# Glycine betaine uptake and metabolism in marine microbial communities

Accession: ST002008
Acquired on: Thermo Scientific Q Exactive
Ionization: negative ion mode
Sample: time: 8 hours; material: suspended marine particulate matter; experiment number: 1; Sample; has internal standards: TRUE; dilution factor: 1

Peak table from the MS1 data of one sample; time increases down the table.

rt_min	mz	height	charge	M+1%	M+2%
8.77	150.041	2.5e5	-	-	-
8.77	60.957	2.4e5	-	-	-
8.77	136.012	1.8e5	-	-	-
8.77	191.013	1.4e5	-	-	-
8.77	208.061	1.3e5	-	-	-
8.77	188.847	1.1e5	-	-	-
8.77	248.054	1.0e5	-	-	-
8.77	194.905	9.4e4	-	-	-
8.77	246.807	8.0e4	-	-	-
8.79	60.967	6.1e5	-	-	-
8.79	145.051	5.4e5	-	-	-
8.79	124.051	2.0e5	-	-	-
8.79	122.035	2.0e5	-	-	-
8.79	147.067	1.7e5	-	-	-
8.79	198.078	1.6e5	-	-	-
8.79	95.024	1.5e5	-	-	-
8.79	286.912	1.1e5	-	-	-
8.79	210.931	9.7e4	-	-	-
8.79	125.034	7.7e4	-	-	-
8.81	150.886	2.1e5	-	-	-
8.81	171.138	1.3e5	-	-	-
8.82	199.170	1.1e5	-	-	-
8.82	346.891	9.5e4	-	-	-
8.84	268.801	1.7e5	-	-	-
8.85	74.023	1.1e5	-	-	-
8.87	179.860	1.4e5	-	-	-
8.87	266.804	8.9e4	-	-	-
8.88	176.858	2.1e5	-	-	-
8.88	74.961	1.6e5	-	-	-
8.88	156.042	1.3e5	-	-	-
8.88	92.049	9.2e4	-	-	-
8.88	111.019	5.4e4	-	-	-
8.90	178.858	1.9e5	-	-	-
8.90	214.945	7.2e4	-	-	-
8.91	61.017	4.2e5	-	-	-
8.91	96.921	2.4e5	-	-	-
8.91	61.005	1.4e5	-	-	-
8.91	144.056	9.6e4	-	-	-
8.91	204.825	7.9e4	-	-	-
8.93	257.939	1.6e5	-	-	-
8.93	270.798	9.5e4	-	-	-
8.93	288.877	7.6e4	-	-	-
8.93	157.012	7.1e4	-	-	-
8.93	210.842	6.2e4	-	-	-
8.95	61.027	1.8e5	-	-	-
8.95	107.024	1.6e5	-	-	-
8.95	248.053	1.3e5	-	-	-
8.95	96.008	9.4e4	-	-	-
8.95	100.003	8.8e4	-	-	-
8.95	189.078	8.5e4	-	-	-
8.99	61.008	9.9e4	-	-	-
9.01	134.864	5.5e5	-	-	-
9.01	92.959	1.9e5	-	-	-
9.02	61.998	1.4e5	-	-	-
9.02	201.113	1.2e5	-	-	-
9.02	102.055	8.7e4	-	-	-
9.04	60.979	1.6e5	-	-	-
9.04	92.049	7.0e4	-	-	-
9.05	286.880	1.0e5	-	-	-
9.07	170.833	7.8e4	-	-	-
9.09	60.870	4.3e5	-	-	-
9.10	65.013	2.0e5	-	-	-
9.10	68.013	1.9e5	-	-	-
9.10	65.997	1.4e5	-	-	-
9.10	137.035	1.2e5	-	-	-
9.10	90.009	8.6e4	-	-	-
9.10	161.083	6.8e4	-	-	-
9.12	145.051	5.3e5	-	-	-
9.12	131.035	3.5e5	-	-	-
9.12	136.862	2.9e5	-	-	-
9.12	118.040	2.8e5	-	-	-
9.12	157.051	2.5e5	-	-	-
9.12	92.024	2.5e5	-	-	-
9.12	122.035	1.5e5	-	-	-
9.12	95.024	1.3e5	-	-	-
9.12	175.062	1.2e5	-	-	-
9.12	111.055	1.1e5	-	-	-
9.12	137.940	6.7e4	-	-	-
9.13	60.983	7.0e5	-	-	-
9.13	130.040	4.0e5	-	-	-
9.13	171.067	3.4e5	-	-	-
9.13	120.056	3.0e5	-	-	-
9.13	144.056	1.2e5	-	-	-
9.13	93.008	1.2e5	-	-	-
9.13	216.089	9.5e4	-	-	-
9.16	246.057	2.6e5	-	-	-
9.16	156.997	1.1e5	-	-	-
9.16	196.064	8.9e4	-	-	-
9.16	346.872	7.8e4	-	-	-
9.18	60.967	5.0e5	-	-	-
9.18	61.017	2.0e5	-	-	-
9.18	284.268	6.6e4	-	-	-
9.18	164.035	6.0e4	-	-	-
9.23	60.983	6.7e5	-	-	-
9.24	152.001	9.6e4	-	-	-
9.26	110.035	1.4e5	-	-	-
9.26	227.946	7.1e4	-	-	-
9.26	184.062	6.4e4	-	-	-
9.27	60.984	5.5e5	-	-	-
9.27	65.013	2.0e5	-	-	-
9.27	200.094	6.0e4	-	-	-
9.27	152.046	4.5e4	-	-	-
9.29	208.061	6.8e4	-	-	-
9.29	108.019	4.9e4	-	-	-
9.30	93.008	1.9e5	-	-	-
9.30	173.082	1.4e5	-	-	-
9.30	146.072	8.4e4	-	-	-
9.30	111.019	7.2e4	-	-	-
9.30	116.024	5.5e4	-	-	-
9.32	152.995	2.2e5	-	-	-
9.32	163.062	1.4e5	-	-	-
9.32	92.049	6.4e4	-	-	-
9.32	195.044	5.4e4	-	-	-
9.33	132.056	6.4e5	1	8	-
9.33	157.051	2.3e5	-	-	-
9.33	107.043	2.2e5	-	-	-
9.33	198.078	1.3e5	-	-	-
9.33	66.009	9.6e4	-	-	-
9.33	172.062	8.2e4	-	-	-
9.33	162.067	7.9e4	-	-	-
9.33	213.089	7.2e4	-	-	-
9.33	187.062	7.0e4	-	-	-
9.33	256.236	6.8e4	-	-	-
9.33	202.073	6.3e4	-	-	-
9.33	161.046	5.1e4	-	-	-
9.33	96.056	4.7e4	-	-	-
9.33	119.024	4.3e4	-	-	-
9.35	115.003	3.3e5	-	-	-
9.35	131.035	2.3e5	-	-	-
9.35	172.007	5.6e4	-	-	-
9.37	61.001	6.4e5	-	-	-
9.38	257.939	9.5e4	-	-	-
9.40	102.055	3.7e4	-	-	-
9.41	124.121	4.8e4	-	-	-
9.43	60.983	3.7e5	-	-	-
9.43	127.075	1.1e5	-	-	-
9.43	99.925	8.7e4	-	-	-
9.43	288.877	7.3e4	-	-	-
9.45	217.108	8.8e4	-	-	-
9.45	318.061	6.7e4	-	-	-
9.45	282.085	5.0e4	-	-	-
9.46	188.092	9.1e4	-	-	-
9.46	462.989	7.0e4	-	-	-
9.48	126.902	1.5e5	-	-	-
9.48	60.957	9.4e4	-	-	-
9.48	193.050	4.4e4	-	-	-
9.48	160.841	4.0e4	-	-	-
9.49	171.066	3.4e5	-	-	-
9.49	172.028	4.9e4	-	-	-
9.51	96.977	1.3e5	-	-	-
9.51	129.055	3.6e4	-	-	-
9.52	65.013	1.1e5	-	-	-
9.52	108.919	5.7e4	-	-	-
9.52	125.899	4.9e4	-	-	-
9.52	464.986	4.5e4	-	-	-
9.52	233.154	4.0e4	-	-	-
9.54	112.984	5.2e5	-	-	-
9.54	140.975	3.5e5	-	-	-
9.54	173.046	5.2e4	-	-	-
9.56	127.014	3.7e4	-	-	-
9.57	144.056	7.5e4	-	-	-
9.57	68.994	7.0e4	-	-	-
9.57	216.089	5.9e4	-	-	-
9.57	210.078	4.2e4	-	-	-
9.59	106.922	7.0e4	-	-	-
9.59	299.986	6.6e4	-	-	-
9.59	137.035	6.4e4	-	-	-
9.59	200.094	5.6e4	-	-	-
9.59	208.902	4.7e4	-	-	-
9.59	108.901	3.6e4	-	-	-
9.59	128.009	3.4e4	-	-	-
9.59	105.018	3.2e4	-	-	-
9.60	87.971	3.0e5	-	-	-
9.60	107.036	2.8e5	-	-	-
9.60	193.979	2.6e5	-	-	-
9.60	89.968	2.1e5	-	-	-
9.60	144.969	1.5e5	-	-	-
9.60	125.945	1.2e5	-	-	-
9.60	123.948	1.1e5	-	-	-
9.60	149.045	9.7e4	-	-	-
9.60	61.991	4.6e4	-	-	-
9.60	179.034	4.1e4	-	-	-
9.60	328.484	4.0e4	-	-	-
9.60	466.983	2.8e4	-	-	-
9.62	61.001	3.2e5	-	-	-
9.62	301.983	1.3e5	-	-	-
9.62	303.980	8.9e4	-	-	-
9.62	354.986	4.6e4	-	-	-
9.62	127.942	4.1e4	-	-	-
9.62	311.169	4.0e4	-	-	-
9.63	187.097	4.3e5	-	-	-
9.63	74.939	2.8e5	-	-	-
9.63	114.919	8.7e4	-	-	-
9.63	356.983	6.2e4	-	-	-
9.63	329.483	5.1e4	-	-	-
9.65	61.017	8.4e4	-	-	-
9.65	246.982	5.5e4	-	-	-
9.65	93.044	4.5e4	-	-	-
9.65	250.049	3.8e4	-	-	-
9.66	195.976	3.8e5	-	-	-
9.66	142.972	3.7e5	-	-	-
9.66	197.973	2.1e5	-	-	-
9.66	199.970	5.2e4	-	-	-
9.66	180.989	4.6e4	-	-	-
9.68	112.998	2.3e5	-	-	-
9.68	250.976	8.0e4	-	-	-
9.68	116.024	6.2e4	-	-	-
9.68	138.859	5.5e4	-	-	-
9.68	150.055	4.7e4	-	-	-
9.68	119.024	4.1e4	-	-	-
9.70	112.984	6.7e5	-	-	-
9.70	184.007	3.4e5	-	-	-
9.70	97.972	2.0e5	-	-	-
9.70	199.170	4.5e4	-	-	-
9.71	128.900	1.1e5	-	-	-
9.73	65.013	3.8e5	-	-	-
9.73	90.009	1.2e5	-	-	-
9.73	162.067	9.6e4	-	-	-
9.73	89.013	4.9e4	-	-	-
9.74	110.925	4.5e5	1	11	-
9.74	148.863	1.9e5	-	-	-
9.74	179.056	6.0e4	-	-	-
9.76	146.866	4.8e5	-	-	-
9.76	144.869	4.6e5	-	-	-
9.76	164.839	1.8e5	-	-	-
9.76	216.099	1.4e5	-	-	-
9.76	169.008	5.4e4	-	-	-
9.78	134.883	5.7e5	-	-	-
9.78	92.959	2.1e5	-	-	-
9.78	94.956	9.0e4	-	-	-
9.78	108.936	8.9e4	-	-	-
9.78	135.029	7.7e4	-	-	-
9.79	112.922	3.7e5	-	-	-
9.79	224.972	1.0e5	-	-	-
9.81	215.032	5.8e5	-	-	-
9.81	92.024	3.9e5	-	-	-
9.81	247.940	1.3e5	-	-	-
9.81	152.883	1.1e5	-	-	-
9.81	191.019	9.9e4	-	-	-
9.82	60.967	4.9e5	-	-	-
9.82	61.017	4.0e5	-	-	-
9.82	289.070	2.9e5	-	-	-
9.82	159.905	2.3e5	-	-	-
9.82	217.030	2.1e5	-	-	-
9.82	147.067	1.6e5	-	-	-
9.82	88.003	1.5e5	-	-	-
9.84	61.027	2.1e5	-	-	-
9.84	137.891	2.1e5	-	-	-
9.84	170.833	1.4e5	-	-	-
9.84	173.828	8.0e4	-	-	-
9.86	169.833	5.9e5	-	-	-
9.86	167.836	5.7e5	-	-	-
9.86	171.831	3.4e5	-	-	-
9.86	65.013	2.9e5	-	-	-
9.86	257.939	1.5e5	-	-	-
9.86	162.066	1.3e5	-	-	-
9.86	125.035	9.8e4	-	-	-
9.86	161.046	7.8e4	-	-	-
9.86	129.055	6.8e4	-	-	-
9.87	60.869	4.5e5	-	-	-
9.87	227.942	1.9e5	-	-	-
9.87	256.236	1.4e5	-	-	-
9.87	346.872	1.3e5	-	-	-
9.87	89.023	1.2e5	-	-	-
9.87	87.019	8.9e4	-	-	-
9.89	115.075	4.9e5	-	-	-
9.89	114.935	1.7e5	-	-	-
9.90	293.176	1.1e5	-	-	-
9.90	187.061	9.8e4	-	-	-
9.90	99.925	9.7e4	-	-	-
9.92	348.870	1.0e5	-	-	-
9.92	141.000	6.9e4	-	-	-
9.93	253.093	2.9e5	-	-	-
9.93	199.170	8.5e4	-	-	-
9.95	166.054	5.2e5	-	-	-
9.95	136.051	3.2e5	-	-	-
9.95	60.978	2.8e5	-	-	-
9.95	177.077	1.7e5	-	-	-
9.95	114.019	1.3e5	-	-	-
10.00	162.959	1.5e5	-	-	-
10.01	145.051	6.5e5	-	-	-
10.01	120.056	4.2e5	-	-	-
10.01	123.901	3.9e5	-	-	-
10.01	105.045	3.8e5	-	-	-
10.01	121.051	3.7e5	-	-	-
10.01	131.035	3.4e5	-	-	-
10.01	60.957	3.1e5	-	-	-
10.01	186.078	2.9e5	-	-	-
10.01	150.066	2.9e5	-	-	-
10.01	133.051	2.3e5	-	-	-
10.01	175.062	2.3e5	-	-	-
10.01	189.077	2.3e5	-	-	-
10.01	107.024	2.3e5	-	-	-
10.01	138.066	1.9e5	-	-	-
10.01	90.009	1.9e5	-	-	-
10.01	172.062	1.8e5	-	-	-
10.01	124.051	1.8e5	-	-	-
10.01	110.035	1.3e5	-	-	-
10.03	114.935	2.3e5	-	-	-
10.04	122.966	9.3e4	-	-	-
10.04	312.902	8.9e4	-	-	-
10.06	117.018	1.2e5	-	-	-
10.06	216.089	8.7e4	-	-	-
10.07	283.264	4.1e5	-	-	-
10.07	238.949	1.6e5	-	-	-
10.09	74.023	1.9e5	-	-	-
10.09	102.055	1.8e5	-	-	-
10.09	280.906	1.2e5	-	-	-
10.10	60.967	5.6e5	-	-	-
10.10	85.028	2.5e5	-	-	-
10.10	61.998	1.5e5	-	-	-
10.12	129.018	5.9e5	-	-	-
10.12	80.011	2.0e5	-	-	-
10.12	237.124	1.8e5	-	-	-
10.12	117.928	1.7e5	-	-	-
10.12	138.019	1.3e5	-	-	-
10.12	157.012	1.1e5	-	-	-
10.12	133.984	1.0e5	-	-	-
10.14	71.013	6.1e5	-	-	-
10.15	246.930	2.2e5	-	-	-
10.15	215.074	1.9e5	-	-	-
10.15	203.092	1.4e5	-	-	-
10.15	110.035	1.0e5	-	-	-
10.17	99.019	1.7e5	-	-	-
10.17	125.899	1.5e5	-	-	-
10.18	111.055	1.6e5	-	-	-
10.20	346.872	1.2e5	-	-	-
10.23	131.035	1.9e5	-	-	-
10.23	114.935	1.8e5	-	-	-
10.24	60.957	3.5e5	-	-	-
10.26	60.979	3.6e5	-	-	-
10.26	60.979	3.3e5	-	-	-
10.27	61.027	3.3e5	-	-	-
10.27	172.976	2.1e5	-	-	-
10.27	148.961	2.0e5	-	-	-
10.27	92.049	1.4e5	-	-	-
10.27	222.915	1.3e5	-	-	-
10.29	129.091	1.7e5	-	-	-
10.30	162.959	1.2e5	-	-	-
10.33	85.028	1.5e5	-	-	-
10.35	61.036	3.4e5	-	-	-
10.36	61.991	1.4e5	-	-	-
10.38	114.935	2.1e5	-	-	-
10.38	100.003	9.0e4	-	-	-
10.39	173.081	3.5e5	-	-	-
10.39	61.004	2.9e5	-	-	-
10.41	61.004	2.8e5	-	-	-
10.41	284.268	1.2e5	-	-	-
10.41	87.019	1.1e5	-	-	-
10.41	267.013	1.0e5	-	-	-
10.42	339.905	2.8e5	-	-	-
10.42	114.935	2.2e5	-	-	-
10.42	78.918	1.2e5	-	-	-
10.42	136.891	1.0e5	-	-	-
10.45	280.905	9.9e4	-	-	-
10.47	255.233	5.1e5	-	-	-
10.47	180.957	3.8e5	-	-	-
10.47	227.937	1.8e5	-	-	-
10.47	217.048	1.6e5	-	-	-
10.47	148.961	1.6e5	-	-	-
10.47	246.047	1.1e5	-	-	-
10.48	60.870	6.4e5	-	-	-
10.48	337.906	4.3e5	-	-	-
10.48	110.035	1.4e5	-	-	-
10.51	82.029	3.1e5	-	-	-
10.51	108.019	1.6e5	-	-	-
10.51	182.075	1.2e5	-	-	-
10.53	143.107	2.6e5	-	-	-
10.53	85.028	1.5e5	-	-	-
10.55	131.035	6.2e5	-	-	-
10.55	118.040	5.9e5	-	-	-
10.55	120.056	5.7e5	-	-	-
10.55	171.067	5.5e5	-	-	-
10.55	121.051	5.5e5	-	-	-
10.55	157.051	4.8e5	-	-	-
10.55	130.040	4.8e5	-	-	-
10.55	136.051	4.6e5	-	-	-
10.55	122.035	4.0e5	-	-	-
10.55	147.067	2.7e5	-	-	-
10.55	187.062	2.1e5	-	-	-
10.55	93.008	1.8e5	-	-	-
10.55	177.078	1.8e5	-	-	-
10.55	90.009	1.7e5	-	-	-
10.55	160.051	1.6e5	-	-	-
10.56	63.999	1.8e5	-	-	-
10.56	275.075	1.5e5	-	-	-
10.58	137.035	1.2e5	-	-	-
10.58	162.959	1.1e5	-	-	-
10.59	146.071	1.4e5	-	-	-
10.62	138.066	1.8e5	-	-	-
10.62	289.070	1.6e5	-	-	-
10.62	72.008	1.4e5	-	-	-
10.62	138.019	1.2e5	-	-	-
10.62	327.120	1.0e5	-	-	-
10.65	293.176	1.2e5	-	-	-
10.67	60.967	6.7e5	-	-	-
10.67	116.933	1.1e5	-	-	-
10.69	61.027	3.3e5	-	-	-
10.69	89.023	1.1e5	-	-	-
10.69	346.872	1.0e5	-	-	-
